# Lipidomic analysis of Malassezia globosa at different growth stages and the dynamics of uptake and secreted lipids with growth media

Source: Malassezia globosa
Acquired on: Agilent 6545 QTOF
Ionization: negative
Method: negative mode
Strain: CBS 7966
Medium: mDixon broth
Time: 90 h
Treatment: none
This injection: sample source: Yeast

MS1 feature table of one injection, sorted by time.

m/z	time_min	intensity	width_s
132.868	18.58	1.5e3	6
219.049	18.58	1.4e3	3
172.831	18.58	9.9e2	11
154.984	18.58	9.8e2	5
529.322	18.58	8.5e2	13
177.001	18.59	1.0e3	3
136.862	18.59	8.7e2	6
255.233	18.60	1.1e3	12
247.025	18.60	1.0e3	6
1176.788	18.60	9.0e2	3
969.007	18.60	8.9e2	17
173.010	18.60	8.6e2	3
265.149	18.61	1.1e3	8
501.325	18.61	9.3e2	13
200.059	18.62	9.3e2	4
247.061	18.62	1.2e3	6
128.999	18.63	1.6e3	37
246.065	18.63	9.6e2	11
560.329	18.64	8.9e2	12
234.026	18.65	1.7e3	6
558.331	18.65	1.4e3	13
206.014	18.66	1.3e3	2
189.022	18.66	8.7e2	4
104.001	18.68	1.4e3	5
461.330	18.69	1.1e3	10
193.011	18.69	8.6e2	5
192.015	18.70	9.0e2	9
201.056	18.70	8.8e2	5
340.205	18.70	8.5e2	20
116.026	18.72	9.4e2	4
119.025	18.73	9.1e2	3
858.729	18.73	8.5e2	9
453.292	18.73	8.5e2	10
883.741	18.74	1.2e3	5
172.009	18.74	9.0e2	11
713.622	18.75	9.5e2	18
443.351	18.75	1.6e3	18
145.049	18.76	1.1e3	5
160.008	18.77	8.5e2	3
207.010	18.78	1.2e3	4
187.004	18.79	1.9e3	8
1376.322	18.79	1.6e3	4
185.010	18.79	9.2e2	6
204.997	18.79	9.3e2	3
543.317	18.80	9.2e2	8
1375.326	18.80	8.5e2	3
559.328	18.80	1.2e3	8
233.009	18.82	1.7e3	7
116.928	18.82	1.7e3	1
457.300	18.83	1.0e3	15
1345.274	18.87	1.5e3	4
297.048	18.87	9.9e2	6
1232.283	18.87	9.9e2	5
309.175	18.88	1.1e3	14
102.005	18.88	9.5e2	4
340.204	18.89	8.9e2	22
232.013	18.90	1.6e3	5
105.017	18.92	1.0e3	3
175.022	18.92	1.2e3	6
220.027	18.93	9.3e2	14
149.005	18.93	1.1e3	2
825.630	18.93	9.9e2	10
297.154	18.94	1.0e3	12
501.322	18.94	9.9e2	2
118.001	18.94	9.1e2	6
163.005	18.94	1.1e3	3
142.925	18.94	9.6e2	5
144.052	18.95	8.8e2	3
189.022	18.96	1.1e3	4
145.048	18.98	1.5e3	2
231.012	19.00	8.3e2	11
265.149	19.00	1.2e3	5
162.007	19.00	1.0e3	4
206.014	19.01	1.1e3	6
186.956	19.01	9.2e2	8
217.012	19.03	1.2e3	2
177.002	19.03	9.9e2	6
123.901	19.03	9.2e2	2
248.023	19.03	8.6e2	2
163.003	19.04	1.5e3	3
233.030	19.04	9.7e2	2
246.064	19.04	8.4e2	5
207.010	19.05	1.2e3	3
559.330	19.05	1.0e3	8
1036.995	19.05	8.4e2	4
461.330	19.07	1.3e3	7
558.330	19.07	1.1e3	6
235.023	19.07	1.6e3	6
857.726	19.09	1.7e3	14
102.005	19.09	1.5e3	3
501.310	19.09	1.1e3	6
116.025	19.12	1.0e3	2
173.008	19.12	9.0e2	3
233.009	19.13	1.8e3	4
680.623	19.13	1.2e3	7
826.629	19.13	8.6e2	7
309.175	19.14	8.9e2	20
681.625	19.14	8.8e2	4
474.313	19.14	1.2e3	1
415.321	19.15	1.5e3	25
